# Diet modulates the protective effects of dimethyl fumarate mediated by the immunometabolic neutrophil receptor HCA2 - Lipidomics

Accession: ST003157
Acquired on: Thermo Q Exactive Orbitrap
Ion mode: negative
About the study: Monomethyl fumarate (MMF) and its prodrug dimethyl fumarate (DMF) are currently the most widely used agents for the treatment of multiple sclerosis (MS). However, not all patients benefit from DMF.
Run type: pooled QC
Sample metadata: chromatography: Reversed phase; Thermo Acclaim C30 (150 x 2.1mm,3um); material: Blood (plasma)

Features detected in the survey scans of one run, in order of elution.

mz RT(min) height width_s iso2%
1153.4755 7.17 1.8e5 15 -
1052.5081 7.17 1.7e5 19 39
1221.4617 7.17 1.6e5 14 -
735.5219 7.17 1.3e5 13 28
842.5557 7.17 1.1e5 18 -
871.4963 7.17 1.1e5 11 -
939.4848 7.17 9.7e4 14 -
803.5085 7.17 9.1e4 11 41
759.5674 7.17 7.9e4 11 -
963.5292 7.17 7.8e4 11 -
579.4394 7.17 6.7e4 42 -
1651.0689 7.17 6.4e4 9 -
760.5693 7.17 6.2e4 7 -
1167.4903 7.17 6.1e4 11 -
895.5420 7.17 5.2e4 15 -
1211.4332 7.17 4.8e4 13 -
1102.4726 7.17 4.2e4 9 -
688.4929 7.20 3.9e5 15 -
1474.8283 7.20 3.9e5 11 39
844.5132 7.20 2.1e5 11 -
816.5017 7.20 1.6e5 15 -
884.4894 7.20 1.1e5 16 -
952.4766 7.20 1.1e5 13 -
1235.6869 7.20 1.1e5 8 -
1289.4501 7.20 9.6e4 16 -
1020.4631 7.20 7.8e4 13 -
1357.4371 7.20 6.5e4 19 -
1075.4591 7.20 6.4e4 15 -
1099.5036 7.20 5.7e4 24 -
1034.4863 7.20 5.5e4 16 -
966.5002 7.20 5.3e4 14 -
1256.4703 7.20 5.2e4 13 -
763.5622 7.20 5.0e4 9 -
1425.4238 7.20 4.3e4 13 -
1167.7015 7.23 4.5e5 13 26
1151.7070 7.23 3.1e5 11 20
794.4995 7.23 2.7e5 15 17
645.5108 7.23 1.3e5 10 -
1542.8156 7.23 8.7e4 10 -
1303.6776 7.23 6.7e4 8 -
1088.4511 7.23 6.3e4 11 -
1031.5171 7.23 6.0e4 15 -
862.4858 7.23 5.0e4 10 -
1195.6945 7.23 4.5e4 8 -
738.5091 7.27 4.8e5 13 -
866.5175 7.27 4.3e5 13 -
934.5050 7.27 2.9e5 13 17
1081.7005 7.27 1.3e5 9 -
1127.7078 7.27 1.2e5 9 34
1206.4575 7.27 8.6e4 16 -
1342.4299 7.27 5.7e4 9 -
1219.6913 7.27 5.7e4 8 -
744.4833 7.27 4.2e4 9 -
670.5272 7.31 2.5e5 11 -
1002.4930 7.31 2.4e5 13 16
716.5342 7.31 2.1e5 11 -
1070.4811 7.31 1.7e5 16 21
1396.7945 7.31 1.6e5 13 30
1138.4685 7.31 1.5e5 13 -
630.4780 7.31 1.2e5 11 -
1287.7433 7.31 9.5e4 13 -
1274.4451 7.31 6.6e4 16 -
924.4754 7.31 5.2e4 19 -
992.4630 7.31 5.0e4 11 -
1060.4521 7.31 4.2e4 11 -
1464.7886 7.31 4.1e4 9 -
1196.4279 7.31 3.9e4 9 -
1128.4383 7.31 3.6e4 7 -
646.8577 7.31 3.4e4 7 -
819.5026 7.33 5.8e4 7 -
1207.7657 7.33 4.9e4 26 -
873.6711 7.33 4.9e4 9 -
634.4461 7.33 4.2e4 9 -
760.4926 7.35 1.9e5 13 -
810.5067 7.35 9.1e4 9 -
339.2000 7.35 6.0e4 120 -
1265.9808 7.35 4.9e4 49 -
818.5559 7.39 3.1e5 11 15
1350.4732 7.39 1.2e5 12 -
1160.5271 7.39 6.3e4 11 -
1858.0636 7.39 6.2e4 8 -
956.5654 7.39 5.3e4 9 -
1095.5101 7.39 5.1e4 9 -
833.5136 7.39 4.2e4 15 -
886.5446 7.39 3.8e4 18 -
828.4803 7.39 3.4e4 7 -
960.5196 7.42 5.7e5 17 17
1078.5232 7.42 5.2e5 12 19
592.4349 7.42 4.6e5 15 12
1028.5075 7.42 4.4e5 13 22
1146.5112 7.42 3.5e5 14 24
1096.4947 7.42 2.7e5 17 22
1214.4984 7.42 2.2e5 14 25
1164.4824 7.42 2.0e5 15 24
1232.4691 7.42 1.9e5 13 -
1282.4855 7.42 1.5e5 12 -
864.5329 7.42 1.3e5 12 -
1000.5074 7.42 1.2e5 9 -
932.5205 7.42 1.1e5 12 -
481.4260 7.42 1.0e5 25 -
720.4436 7.42 1.0e5 12 -
1136.4810 7.42 9.4e4 12 -
1068.4951 7.42 9.2e4 15 -
1655.1154 7.42 8.7e4 8 -
1722.0937 7.42 8.6e4 8 -
778.5148 7.42 8.4e4 8 -
888.5770 7.42 8.2e4 12 -
1418.4619 7.42 7.2e4 15 -
1088.4738 7.42 7.0e4 12 -
959.5366 7.42 6.8e4 9 -
1204.4699 7.42 6.8e4 12 -
1790.0777 7.42 6.7e4 21 -
891.5510 7.42 6.3e4 9 -
788.4315 7.42 6.1e4 12 -
1019.4835 7.42 5.8e4 18 -
1090.4785 7.42 5.7e4 11 -
1224.4465 7.42 5.5e4 9 -
656.4544 7.42 5.1e4 9 -
1368.4438 7.42 5.1e4 13 -
906.5473 7.42 4.6e4 16 -
1024.5516 7.42 4.6e4 8 -
924.4066 7.42 4.5e4 8 -
1486.4468 7.42 4.5e4 9 -
1296.5021 7.42 4.3e4 9 -
1110.5106 7.42 4.2e4 13 -
1231.4862 7.42 4.0e4 8 -
394.8902 7.42 3.4e4 22 -
1114.4661 7.46 2.6e5 15 -
771.5663 7.46 2.3e5 17 -
1218.7442 7.46 1.6e5 11 -
1740.0686 7.46 1.1e5 11 -
1604.0897 7.46 1.1e5 11 -
1672.0776 7.46 1.0e5 11 -
1622.0609 7.46 1.0e5 11 -
1808.0547 7.46 9.7e4 13 -
870.5867 7.46 8.6e4 22 -
770.4986 7.46 8.2e4 11 -
1300.4572 7.46 8.1e4 15 -
711.5454 7.46 6.9e4 18 -
1422.8086 7.46 6.8e4 9 -
1228.5148 7.46 5.5e4 11 -
1876.0403 7.46 5.5e4 24 -
1156.4616 7.46 5.5e4 12 -
1092.5390 7.46 5.2e4 9 -
1087.4740 7.46 5.0e4 9 -
786.5293 7.46 4.9e4 12 -
1038.4593 7.46 4.8e4 9 -
1290.4430 7.46 4.1e4 27 -
1436.4326 7.46 3.9e4 15 -
1108.4493 7.46 3.8e4 9 -
868.5706 7.46 3.4e4 25 -
978.4912 7.49 5.4e5 14 16
1046.4786 7.49 3.6e5 15 17
901.5448 7.49 3.1e5 14 20
1182.4544 7.49 1.9e5 14 -
831.5034 7.49 1.9e5 18 -
721.5510 7.49 1.4e5 11 -
1250.4401 7.49 1.2e5 14 -
1104.4386 7.49 9.0e4 10 -
795.5191 7.49 8.9e4 20 -
968.4625 7.49 8.8e4 14 59
1554.0748 7.49 8.6e4 12 -
1318.4282 7.49 8.5e4 22 -
1758.0403 7.49 7.8e4 10 -
661.5293 7.49 7.2e4 11 -
1106.4458 7.49 6.6e4 15 -
839.5578 7.49 6.3e4 18 -
1826.0259 7.49 6.3e4 11 -
791.5175 7.49 6.3e4 12 -
900.4755 7.49 6.3e4 12 -
1154.4589 7.49 6.2e4 13 -
1128.4828 7.49 6.1e4 10 -
1894.0169 7.49 5.9e4 12 -
1690.0512 7.49 5.5e4 11 -
1174.4304 7.49 5.4e4 13 -
1565.9596 7.49 4.1e4 21 -
972.4751 7.49 3.6e4 15 -
899.4908 7.49 3.5e4 14 -
820.5140 7.54 3.0e5 14 -
1540.8124 7.54 1.2e5 11 -
696.5426 7.54 7.3e4 17 -
316.9474 7.58 4.8e4 25 -
1140.4817 7.61 3.1e5 19 -
632.4932 7.61 2.7e5 10 -
1208.4680 7.61 2.0e5 13 -
916.5329 7.61 1.7e5 16 -
1276.4533 7.61 1.4e5 13 -
1897.0273 7.61 1.3e5 13 -
984.5192 7.61 9.6e4 17 -
844.5699 7.61 8.5e4 23 -
1735.0452 7.61 8.3e4 10 -
927.4920 7.61 7.9e4 16 -
1131.4564 7.61 7.2e4 19 -
792.5139 7.61 7.1e4 18 -
836.5453 7.65 5.9e5 13 -
765.5762 7.65 5.1e5 15 -
1072.4943 7.65 4.6e5 20 24
1271.7471 7.65 4.4e5 10 -
907.5341 7.65 2.5e5 15 -
705.5549 7.65 1.6e5 15 -
1692.0653 7.65 1.5e5 20 83
781.4871 7.65 1.5e5 17 -
1339.7352 7.65 1.5e5 10 -
1760.0585 7.65 1.4e5 33 94
1581.0906 7.65 1.4e5 20 -
924.5762 7.65 1.3e5 10 -
1648.0841 7.65 1.3e5 13 -
1828.0440 7.65 1.2e5 33 -
1062.4643 7.65 1.1e5 10 -
994.4782 7.65 9.8e4 10 -
1667.0546 7.65 9.8e4 10 -
1089.4816 7.65 8.0e4 10 -
1530.0748 7.65 7.7e4 13 -
1134.4643 7.65 7.7e4 11 -
1598.0690 7.65 7.1e4 13 -
1802.0339 7.65 7.1e4 13 -
860.5016 7.65 5.6e4 10 -
1021.4941 7.65 5.4e4 20 -
1854.0490 7.65 5.4e4 13 -
581.4547 7.65 4.4e4 20 -
1053.5097 7.65 3.9e4 10 -
736.4907 7.70 5.0e5 14 -
786.5079 7.70 4.0e5 14 -
847.5973 7.70 2.6e5 13 -
559.4733 7.70 2.2e5 19 -
1556.0895 7.70 2.1e5 13 96
1624.0777 7.70 2.0e5 16 70
1064.4766 7.70 1.4e5 18 -
1068.5394 7.70 1.1e5 14 -
1132.4650 7.70 1.1e5 18 -
1200.4514 7.70 1.0e5 14 -
875.4938 7.70 9.9e4 14 -
747.5656 7.70 9.5e4 15 -
815.5650 7.70 9.2e4 11 -
1394.4589 7.70 8.2e4 14 -
1920.0290 7.70 5.9e4 13 -
1656.1226 7.75 5.8e5 12 57
1606.1043 7.75 5.6e5 14 -
1674.0931 7.75 5.6e5 14 -
1724.1102 7.75 5.3e5 12 47
796.5141 7.75 4.8e5 13 -
1190.4974 7.75 4.8e5 14 -
840.5319 7.75 4.7e5 12 -
1742.0806 7.75 4.6e5 14 -
1792.0961 7.75 4.2e5 12 -
1810.0688 7.75 3.4e5 14 -
908.5175 7.75 3.2e5 9 -
1860.0855 7.75 3.2e5 12 -
864.5743 7.75 2.9e5 18 -
976.5064 7.75 2.7e5 15 -
1258.4844 7.75 2.5e5 14 -
1878.0526 7.75 2.4e5 14 -
1044.4943 7.75 2.1e5 14 -
867.5504 7.75 1.9e5 14 -
1112.4822 7.75 1.6e5 12 -
932.5643 7.75 1.5e5 14 -
1997.0540 7.75 1.5e5 9 -
1326.4719 7.75 1.4e5 14 -
1716.0682 7.75 1.4e5 13 -
1000.5507 7.75 1.2e5 15 -
1003.5261 7.75 1.2e5 15 -
1066.4775 7.75 1.2e5 13 -
1946.0460 7.75 1.2e5 14 75
1784.0600 7.75 1.1e5 13 -
1071.5124 7.75 1.1e5 12 -
996.4868 7.75 1.1e5 15 -
1136.5260 7.75 1.0e5 12 -
935.5378 7.75 9.7e4 12 -
1852.0440 7.75 9.6e4 16 -
998.4889 7.75 8.2e4 11 -
1964.0179 7.75 7.5e4 14 -
2016.0261 7.75 7.5e4 13 -
2006.0018 7.75 6.0e4 13 -
362.1665 7.75 5.7e4 38 -
862.5626 7.79 2.8e5 22 -
1630.1065 7.79 1.9e5 10 -
846.5566 7.79 1.8e5 10 -
1698.0911 7.79 1.1e5 15 -
1766.0785 7.79 1.1e5 13 -
1580.0902 7.79 1.0e5 20 -
1749.0406 7.85 2.5e5 10 -
1935.0285 7.85 2.0e5 13 -
808.5503 7.85 1.4e5 10 -
1663.0803 7.87 5.2e5 10 -
1197.4571 7.87 4.4e5 10 -
1613.0634 7.87 3.9e5 10 -
1731.0674 7.87 3.8e5 10 -
703.5398 7.87 3.5e5 16 -
915.4785 7.87 3.4e5 10 -
1799.0563 7.87 3.1e5 10 -
1681.0495 7.87 2.9e5 7 -
983.4650 7.87 2.3e5 10 -
939.5224 7.87 2.1e5 7 -
602.4828 7.87 2.0e5 22 -
1818.0294 7.87 1.9e5 10 -
1867.0444 7.87 1.9e5 13 -
942.4990 7.87 1.9e5 10 -
957.4432 7.87 1.7e5 10 -
1051.4530 7.87 1.7e5 17 -
1075.5005 7.87 1.5e5 16 -
1010.4823 7.87 1.3e5 17 -
771.5187 7.87 1.3e5 23 -
1007.5124 7.87 1.2e5 10 -
2011.9744 7.87 1.2e5 17 -
1954.0062 7.87 1.1e5 17 -
1901.0088 7.87 9.8e4 10 -
378.1534 7.87 8.4e4 36 -
1843.0379 7.92 3.4e5 14 57
1911.0259 7.92 2.1e5 14 62
2725.5520 7.92 1.4e5 21 -
1979.0183 7.92 1.4e5 12 68
2657.5550 7.92 1.3e5 16 -
1944.9915 7.92 9.8e4 22 -
2073.0037 7.92 6.7e4 26 -
816.5313 7.96 5.3e5 15 43
1812.0825 7.96 4.0e5 17 66
1632.1193 7.96 3.3e5 15 57
1768.0950 7.96 2.6e5 17 -
1700.1116 7.96 2.6e5 17 -
1582.1037 7.96 2.5e5 17 82
1650.0928 7.96 2.4e5 17 -
908.5638 7.96 2.3e5 13 -
1765.0373 7.96 2.3e5 12 -
843.5513 7.96 2.2e5 13 -
1937.0366 7.96 2.1e5 20 -
2489.6150 7.96 1.9e5 10 -
1109.6941 7.96 1.9e5 12 -
2614.5716 7.96 1.5e5 10 -
1833.0174 7.96 1.4e5 10 -
2624.5790 7.96 1.3e5 19 -
2546.5776 7.96 1.2e5 10 -
782.5346 7.96 1.1e5 12 -
1826.0745 7.96 8.6e4 15 -
2692.5681 7.96 7.5e4 15 -
1087.4975 8.01 5.0e5 15 24
840.5776 8.01 5.0e5 18 -
1733.0795 8.01 4.8e5 15 75
1801.0654 8.01 3.8e5 20 75
826.6429 8.01 3.3e5 13 -
1880.0705 8.01 2.8e5 20 50
1869.0543 8.01 2.7e5 20 -
1155.4839 8.01 2.5e5 15 33
826.6269 8.01 2.0e5 13 -
752.5234 8.01 1.9e5 10 -
941.4931 8.01 1.8e5 10 -
1948.0576 8.01 1.8e5 10 -
1690.0991 8.01 1.7e5 13 -
976.5511 8.01 1.4e5 15 -
870.5868 8.01 1.3e5 29 -
1786.0660 8.01 1.3e5 17 -
1792.0557 8.01 1.3e5 15 -
1720.0779 8.01 1.3e5 18 -
2006.0343 8.01 1.1e5 12 -
2017.0465 8.01 1.1e5 15 -
911.5381 8.01 9.8e4 15 -
1125.5589 8.01 9.6e4 15 -
1047.5122 8.01 8.9e4 18 -
979.5251 8.01 8.9e4 15 -
1092.4936 8.01 8.8e4 13 -
1836.0725 8.01 8.8e4 33 -
1855.0578 8.01 7.6e4 43 -
1265.9807 8.01 7.4e4 30 -
1037.4818 8.07 4.8e5 13 22
1166.4981 8.07 4.0e5 21 16
1615.0769 8.07 3.6e5 12 -
1751.0460 8.07 2.5e5 23 48
1683.0596 8.07 2.2e5 15 -
1234.4851 8.07 2.1e5 23 -
1819.0305 8.07 1.9e5 23 -
968.5636 8.07 1.7e5 20 -
1223.4732 8.07 1.5e5 18 -
880.5322 8.07 1.4e5 12 -
1036.5525 8.07 1.2e5 15 -
1044.5411 8.07 1.2e5 20 -
1887.0241 8.07 1.1e5 31 -
1112.5285 8.07 7.6e4 20 -
762.5746 8.13 6.0e5 13 -
1105.4702 8.13 3.0e5 13 -
782.4987 8.13 1.6e5 14 -
1302.4716 8.13 1.5e5 20 -
1174.4583 8.13 9.7e4 14 -
719.4885 8.13 8.9e4 11 -
1370.4607 8.13 8.0e4 17 -
1542.8309 8.17 2.9e5 10 35
311.1689 8.17 4.2e4 10 -
339.2000 8.17 4.2e4 10 -
956.4895 8.22 3.8e5 13 -
995.5135 8.22 3.3e5 10 -
1024.4753 8.22 2.5e5 10 -
1063.4999 8.22 2.3e5 14 -
804.5198 8.22 1.9e5 16 -
1131.4889 8.22 1.3e5 10 -
906.5493 8.22 8.9e4 10 -
809.5187 8.22 8.0e4 10 -
1199.4729 8.22 7.5e4 10 -
917.4945 8.22 6.4e4 10 -
1602.0800 8.22 5.5e4 14 -
869.5367 8.25 6.2e5 10 -
1004.5091 8.25 5.6e5 10 -
1072.4961 8.25 4.0e5 10 -
